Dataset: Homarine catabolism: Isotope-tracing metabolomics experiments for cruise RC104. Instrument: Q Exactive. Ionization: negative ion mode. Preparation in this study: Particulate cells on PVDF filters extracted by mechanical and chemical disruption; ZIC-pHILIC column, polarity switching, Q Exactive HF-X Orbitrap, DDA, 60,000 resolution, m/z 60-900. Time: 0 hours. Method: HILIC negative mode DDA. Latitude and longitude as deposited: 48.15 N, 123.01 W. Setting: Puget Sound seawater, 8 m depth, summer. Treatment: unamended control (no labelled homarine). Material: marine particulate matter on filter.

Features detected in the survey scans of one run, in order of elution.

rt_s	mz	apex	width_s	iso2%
653	173.0820	1.2e4	11	-
654	396.9116	3.6e4	6	-
654	398.9087	3.0e4	18	-
654	119.0238	2.0e4	27	-
654	96.9507	2.0e4	65	-
654	294.9551	1.7e4	14	-
654	132.8990	1.6e4	26	-
654	146.0236	1.3e4	15	-
654	314.9051	1.2e4	13	-
656	208.8423	4.6e4	30	-
656	190.8441	2.4e4	36	-
657	88.0391	4.4e4	50	-
657	131.0337	3.1e4	47	-
657	62.9841	2.1e4	36	-
657	115.9196	1.8e4	20	-
657	286.7647	1.4e4	13	-
658	157.0608	3.6e4	14	-
658	95.9564	2.0e4	27	-
658	166.9270	1.7e4	16	-
659	214.0807	8.9e4	18	-
659	100.9697	3.7e4	26	-
659	61.0204	1.8e4	23	-
659	61.0044	1.6e4	31	-
660	88.0027	8.1e4	56	-
660	168.9156	7.8e4	57	-
660	214.8585	5.9e4	33	-
660	212.8612	5.3e4	39	-
660	204.8480	4.8e4	35	-
660	225.8121	4.3e4	19	-
660	116.0340	3.8e4	14	-
660	190.8762	3.6e4	49	-
660	186.8499	3.4e4	29	-
660	227.8092	2.8e4	14	-
660	172.9101	2.7e4	38	-
660	174.0762	2.6e4	11	-
660	236.1135	2.4e4	15	-
660	116.9164	2.1e4	15	-
660	210.8396	1.9e4	20	-
660	89.0132	1.9e4	11	-
660	230.8030	1.5e4	11	-
